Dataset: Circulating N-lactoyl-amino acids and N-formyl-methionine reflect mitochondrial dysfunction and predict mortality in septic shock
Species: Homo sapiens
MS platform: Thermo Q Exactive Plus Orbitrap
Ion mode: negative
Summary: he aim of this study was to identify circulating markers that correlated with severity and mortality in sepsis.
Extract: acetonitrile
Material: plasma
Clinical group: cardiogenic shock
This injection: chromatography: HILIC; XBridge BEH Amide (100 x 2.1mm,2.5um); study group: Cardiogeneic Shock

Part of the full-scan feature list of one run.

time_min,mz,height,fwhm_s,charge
1.46,158.061,1.7e7,5,1
1.46,199.170,7.0e6,4,-
1.46,329.001,6.7e6,4,-
1.46,230.013,4.9e6,6,1
1.46,129.056,4.1e6,5,-
1.46,330.998,2.2e6,4,1
1.46,237.150,1.5e6,5,1
1.46,277.145,1.2e6,5,1
1.47,224.062,3.9e6,6,2
1.47,197.155,2.1e6,5,1
1.47,232.059,1.7e6,6,2
1.47,293.212,1.1e6,6,1
1.47,73.030,1.0e6,40,-
1.49,864.576,2.0e6,6,1
1.49,195.139,2.0e6,7,1
1.49,866.590,1.0e6,7,1
1.51,223.098,1.7e7,7,1
1.51,840.576,6.4e6,7,1
1.51,115.040,5.4e6,8,1
1.51,193.123,4.4e6,7,1
1.51,421.223,2.3e6,6,1
1.51,183.139,2.1e6,6,1
1.51,475.195,2.0e6,5,1
1.51,868.607,2.0e6,7,1
1.51,407.169,1.5e6,5,1
1.53,293.176,9.2e6,7,1
1.53,137.024,1.4e6,7,1
1.53,239.165,9.9e5,6,1
1.53,748.529,8.9e5,6,1
1.55,762.508,2.8e6,5,1
1.55,162.056,2.7e6,6,1
1.55,766.539,2.3e6,5,1
1.55,738.508,1.6e6,6,1
1.55,150.056,1.5e6,7,1
1.55,283.109,1.3e6,8,1
1.55,764.523,1.2e6,5,1
1.55,790.538,9.2e5,6,1
1.57,169.123,5.5e6,7,1
1.57,816.577,4.5e6,7,1
1.57,157.123,4.3e6,6,1
1.57,818.591,2.5e6,8,1
1.57,385.169,9.1e5,7,1
1.59,185.118,2.5e6,6,1
1.59,246.075,1.8e6,7,2
1.59,155.108,1.7e6,6,1
1.59,279.614,1.3e6,6,2
1.59,445.190,9.0e5,7,1
1.61,165.092,1.8e7,5,1
1.61,143.108,1.5e7,6,1
1.61,280.622,5.5e6,6,2
1.61,101.025,4.4e6,7,1
1.61,148.040,2.7e6,5,1
1.61,167.108,2.6e6,5,1
1.61,187.134,2.1e6,6,1
1.61,213.150,2.0e6,5,1
1.61,107.050,1.7e6,6,-
1.61,151.040,1.3e6,6,-
1.61,352.015,1.1e6,5,1
1.61,283.025,1.0e6,5,-
1.61,82.954,9.5e5,7,-
1.63,210.067,8.6e6,6,1
1.63,498.290,2.9e6,5,1
1.63,453.177,2.7e6,5,1
1.63,170.074,1.9e6,5,1
1.63,158.037,9.9e5,5,-
1.63,211.134,9.3e5,5,1
1.63,185.097,9.1e5,5,-
1.63,98.025,9.0e5,11,-
1.65,129.056,1.3e8,6,1
1.65,101.061,4.7e6,16,1
1.65,182.046,2.7e6,12,1
1.69,141.092,1.5e6,12,-
1.69,582.378,1.3e6,6,1
1.69,602.347,1.3e6,6,1
1.69,209.082,1.1e6,6,-
1.71,554.346,7.2e6,6,1
1.71,578.346,2.1e6,6,1
1.71,580.362,2.0e6,6,1
1.71,254.623,1.8e6,6,2
1.73,255.631,4.3e6,6,2
1.73,537.331,1.0e6,6,1
1.75,101.061,3.3e6,22,-
1.75,146.966,1.1e6,7,-
1.77,87.009,1.6e6,5,-
1.79,129.056,9.1e7,11,-
1.81,416.157,1.1e7,8,1
1.81,179.058,3.2e6,13,1
1.85,90.019,2.2e6,12,-
1.85,87.009,2.1e6,5,1
1.89,142.062,2.4e6,11,1
1.89,170.068,1.1e6,11,1
1.89,468.187,1.0e6,8,1
1.89,471.197,9.1e5,9,1
1.91,113.097,1.9e6,18,1
1.95,254.982,1.1e6,8,1
1.95,389.137,9.4e5,14,-
1.97,115.040,1.9e7,16,1
1.99,85.005,8.8e5,11,-
2.01,707.329,1.0e7,13,1
2.04,165.056,3.3e6,20,1
2.10,391.286,9.0e5,25,-
2.14,159.103,2.8e6,39,-
2.14,85.005,9.6e5,9,-
2.14,178.844,9.3e5,15,-
2.16,80.917,7.2e6,9,-
2.16,78.919,6.5e6,14,-
2.16,121.029,1.3e6,18,1
2.16,180.842,9.3e5,15,-
2.18,107.050,9.2e5,5,-
2.20,433.087,2.9e7,15,1
2.22,80.917,5.5e6,8,-
2.24,254.623,1.0e6,18,2
2.28,353.161,9.9e7,34,1
2.28,267.124,8.9e5,33,-
2.30,101.025,1.2e7,12,1
2.30,177.128,2.2e6,34,1
2.30,101.061,2.0e6,9,-
2.32,707.329,1.2e7,10,1
2.34,554.346,2.2e6,25,1
2.34,416.156,1.6e6,13,1
2.34,107.050,1.2e6,14,-
2.36,101.061,2.0e6,23,-
2.36,174.056,1.2e6,22,1
2.38,389.137,9.6e5,16,1
2.40,101.025,1.2e7,9,-
2.50,131.071,7.1e6,21,-
2.52,204.067,3.3e6,21,1
2.52,512.269,9.0e5,9,1
2.55,255.631,8.5e6,8,2
2.55,115.040,2.7e6,12,1
2.55,87.009,1.3e6,4,-
2.55,83.025,9.2e5,38,-
2.57,172.958,2.0e6,10,-
2.57,129.056,1.3e6,12,-
2.57,236.093,9.1e5,10,1
2.59,288.620,8.7e6,10,2
2.59,94.981,2.9e6,11,-
2.59,170.082,1.5e6,12,1
2.59,469.172,1.4e6,12,1
2.59,389.091,1.0e6,11,1
2.59,119.017,1.0e6,11,1
2.59,321.041,1.0e6,12,1
2.59,283.264,8.7e5,11,1
2.61,448.307,5.6e6,12,1
2.61,514.284,1.8e6,11,1
2.61,116.929,1.5e6,15,-
2.61,155.002,9.9e5,82,-
2.61,202.109,9.3e5,14,1
2.61,232.029,9.3e5,11,1
2.63,87.009,3.5e7,5,1
2.63,245.093,9.7e6,11,1
2.63,113.024,8.8e5,16,1
2.65,90.019,3.7e7,10,-
2.65,149.028,3.9e6,12,1
2.67,369.156,1.3e7,15,1
2.69,210.044,1.2e6,10,1
2.69,85.005,1.1e6,35,-
2.71,117.056,5.1e7,26,1
2.77,101.061,1.2e6,28,-
2.90,90.019,1.3e7,5,-
2.96,85.005,1.1e6,6,-
2.98,151.026,3.4e6,12,1
2.98,279.060,1.1e6,12,1
3.08,141.017,3.3e6,91,1
3.08,131.071,2.6e6,24,1
3.08,85.005,1.0e6,41,-
3.14,92.928,2.2e6,4,-
3.16,186.056,8.7e5,12,1
3.18,159.103,1.2e6,23,1
3.18,405.132,1.1e6,7,1
3.18,269.151,9.5e5,7,1
3.20,135.031,1.1e7,9,1
3.20,171.008,1.4e6,7,1
3.22,279.039,3.3e7,9,1
3.22,127.026,2.2e7,13,1
3.22,188.035,8.0e6,9,1
3.22,238.049,5.4e6,8,1
3.22,243.062,2.9e6,9,1
3.22,134.895,2.8e6,12,-
3.22,144.045,1.8e6,8,-
3.22,129.019,1.3e6,13,1
3.24,353.161,2.3e6,15,1
3.24,191.020,1.5e6,13,1
3.24,245.140,1.1e6,13,-
3.24,99.020,1.1e6,12,-
3.26,112.052,5.9e7,10,1
3.26,178.051,3.2e7,9,1
3.26,177.023,3.7e6,12,1
3.26,141.017,1.2e6,14,-
3.28,214.028,1.0e6,10,1
3.28,96.970,9.6e5,8,-
3.28,134.061,9.3e5,9,-
3.30,92.928,5.4e6,20,-
3.30,255.135,3.9e6,16,1
3.30,94.925,3.8e6,25,-
3.30,383.135,2.7e6,9,1
3.30,217.027,1.0e6,10,1
3.32,148.028,1.6e7,9,1
3.32,239.093,3.4e6,10,1
3.32,193.062,1.9e6,10,1
3.32,243.135,1.9e6,11,1
3.32,176.039,1.8e6,12,-
3.34,181.051,5.6e7,12,1
3.34,385.151,1.2e6,9,1
3.34,163.040,1.0e6,11,1
3.34,135.045,9.8e5,12,1
3.36,164.058,1.3e6,8,1
3.38,281.055,1.8e7,8,1
3.46,157.037,1.5e6,10,1
3.46,305.055,1.2e6,10,1
3.54,619.289,1.0e6,6,1
3.56,103.040,3.0e6,6,-
3.56,215.015,1.1e6,10,1
3.60,176.039,1.0e6,6,-
3.64,243.135,2.0e6,6,1
3.64,112.986,1.0e6,10,-
3.66,241.120,1.2e7,6,1
3.66,263.628,3.7e6,6,2
3.66,528.264,2.7e6,6,1
3.68,103.040,1.1e7,7,-
3.68,151.026,1.7e6,6,1
3.68,75.009,1.1e6,13,-
3.70,263.104,1.8e8,5,1
3.70,145.062,7.8e6,6,1
3.70,299.080,3.5e6,5,1
3.70,264.101,1.3e6,5,-
3.72,283.083,2.2e7,6,1
3.72,101.025,1.4e7,5,-
3.72,112.986,1.4e6,8,-
3.72,481.244,1.2e6,7,1
3.72,166.018,8.8e5,7,-
3.74,124.991,4.5e7,6,1
3.74,215.073,2.2e7,6,1
3.74,106.059,2.1e7,4,1
3.74,218.092,7.0e6,6,1
3.74,104.044,5.3e6,5,1
3.74,214.077,5.1e6,6,1
3.74,183.139,3.0e6,6,1
3.74,151.026,2.0e6,6,1
3.74,249.044,1.6e6,6,-
3.74,188.093,1.6e6,5,-
3.74,217.096,1.5e6,6,-
3.74,129.036,1.1e6,5,-
3.74,129.019,1.0e6,6,-
3.74,327.072,1.0e6,6,1
3.74,94.981,9.6e5,6,-
3.74,103.037,9.3e5,4,-
3.74,144.067,8.7e5,5,-
3.76,89.025,2.7e6,27,-
3.76,73.030,1.0e6,13,-
3.76,142.051,8.8e5,7,1
3.78,92.928,7.1e6,17,-
3.80,194.046,6.7e6,6,1
3.80,94.925,5.8e6,7,-
3.80,464.302,4.6e6,8,1
3.80,237.077,3.9e6,6,1
3.80,233.084,2.0e6,6,1
3.82,216.981,1.8e7,6,1
3.82,225.025,2.9e6,7,-
3.82,101.061,1.1e6,56,-
3.84,208.935,9.5e5,7,-
3.86,92.928,9.6e6,10,-
3.86,134.895,6.9e6,12,-
3.86,94.925,6.6e6,10,-
3.86,336.073,2.1e6,6,1
3.86,96.922,1.1e6,13,-
3.86,85.005,1.0e6,63,-
3.88,307.119,1.0e7,6,1
3.88,159.103,3.2e6,7,1
3.88,136.892,2.1e6,12,-
3.88,511.291,1.6e6,5,1
3.88,269.067,9.6e5,6,-
3.88,194.906,8.9e5,7,-
3.90,308.078,1.9e6,6,1
3.90,525.271,1.4e6,6,1
3.92,117.056,6.6e6,6,1
3.92,210.067,4.7e6,6,1
3.92,386.100,4.6e6,6,1
3.92,87.045,1.5e6,6,1
3.92,220.065,1.4e6,6,1
3.92,422.076,1.3e6,6,1
3.94,201.054,1.7e6,10,1
3.96,160.062,1.2e6,6,-
3.96,566.334,9.9e5,5,1
3.98,99.046,2.6e6,6,1
3.98,184.048,2.3e6,6,1
3.98,326.088,1.0e6,6,1
4.00,131.071,9.9e5,6,1
4.02,300.040,2.0e6,6,1
4.04,92.034,9.1e6,5,-
4.04,82.954,1.8e6,17,-
4.06,203.083,2.5e7,6,1
4.06,111.020,2.5e6,6,1
4.06,155.010,2.3e6,6,1
4.06,188.056,1.8e6,6,-
4.06,165.019,1.7e6,6,-
4.06,261.041,1.2e6,6,-
4.08,164.072,5.4e7,5,1
4.08,131.035,1.4e6,6,-
4.08,87.045,1.4e6,7,-
4.10,89.025,2.8e8,6,1
4.10,264.089,2.6e6,6,1
4.10,261.079,1.6e6,6,1
4.10,104.044,1.5e6,3,-
4.12,92.035,4.8e8,7,1
4.12,190.052,2.8e7,7,1
4.12,193.062,2.0e7,7,-
4.12,187.042,8.6e6,7,1
4.12,199.038,7.6e6,9,1
4.12,189.056,6.7e6,7,-
4.12,192.066,5.4e6,7,1
4.12,223.082,4.1e6,8,1
4.12,224.022,3.0e6,5,-
4.12,186.046,2.1e6,7,-
4.12,227.033,2.0e6,6,-
4.12,196.048,1.9e6,6,-
4.12,90.019,1.6e6,7,-
4.12,147.045,1.5e6,8,1
4.12,87.009,1.1e6,10,-
4.12,204.048,1.0e6,7,-
4.12,221.012,1.0e6,5,-
4.12,215.033,9.1e5,9,-
4.12,277.015,9.0e5,6,-
4.12,163.061,8.9e5,8,-
4.14,89.025,2.4e8,5,1
4.14,207.078,2.2e6,8,1
4.16,103.040,2.4e8,6,1
4.16,204.068,1.7e7,7,1
4.16,201.058,1.2e7,7,1
4.16,104.044,1.1e7,6,1
4.16,203.071,4.6e6,9,-
4.16,215.073,4.1e6,6,1
4.16,200.061,2.9e6,7,1
4.16,214.077,1.3e6,6,-
4.16,92.005,1.1e6,8,-
4.16,515.270,9.1e5,6,1
4.20,197.808,4.7e6,3,-
4.20,195.811,3.8e6,3,-
4.20,199.805,2.1e6,3,-
4.20,471.244,1.1e6,7,1
4.22,131.071,2.4e6,7,-
4.22,427.218,2.1e6,6,1
4.22,280.071,1.3e6,7,1
4.22,244.094,1.1e6,7,-
4.24,189.041,2.8e7,5,1
4.24,383.192,3.5e6,5,1
4.24,134.895,2.7e6,20,-
4.24,94.925,1.8e6,7,-
4.24,116.072,1.2e6,6,-
4.24,173.057,1.0e6,6,-
4.26,130.087,1.7e8,7,1
4.26,131.091,1.2e7,7,1
4.26,73.030,3.0e6,7,1
4.26,339.166,2.7e6,6,1
4.28,269.055,2.6e6,7,1
4.28,541.265,2.0e6,6,1
4.28,295.140,1.2e6,5,1
4.28,811.824,1.1e6,6,1
4.30,130.051,9.2e6,6,1
4.30,88.041,2.7e6,6,1
4.30,135.068,1.4e6,5,-
4.32,243.062,2.0e7,7,1
4.32,153.031,1.0e6,7,1
4.34,83.025,9.2e5,40,-
4.38,183.016,2.0e7,10,1
4.38,218.103,3.7e6,7,1
4.38,165.005,1.0e6,10,1
4.40,146.046,9.5e5,6,-
4.42,119.035,5.0e7,8,1
4.42,149.046,4.0e6,8,1
4.42,244.094,1.6e6,6,1
4.42,247.063,1.2e6,6,-
4.42,216.088,1.2e6,5,1
4.44,130.087,1.2e8,6,1
4.44,92.035,1.2e7,6,-
4.44,131.091,8.2e6,6,1
4.45,128.072,9.8e5,6,1
4.51,160.062,1.8e7,6,1
4.51,256.060,7.4e6,10,1
4.51,187.038,2.5e6,8,1
4.51,151.061,2.5e6,7,1
4.51,133.051,9.4e5,6,1
4.53,144.067,2.4e6,6,1
4.53,130.051,8.7e5,7,-
4.55,116.035,1.0e7,6,1
4.55,74.025,1.9e6,6,-
4.55,75.009,1.5e6,7,1
4.55,142.051,9.8e5,8,1
4.57,148.044,7.9e6,8,-
4.57,258.075,2.2e6,5,1
4.59,89.025,4.5e6,18,-
4.59,144.030,2.0e6,10,1
4.59,126.020,1.3e6,10,1
4.61,151.007,4.9e6,6,1
4.61,171.041,1.0e6,6,1
4.63,328.107,9.5e5,6,1
4.65,176.093,2.5e6,6,1
4.67,154.062,1.3e6,5,1
4.77,222.135,1.4e6,11,1
4.77,468.171,1.4e6,7,1
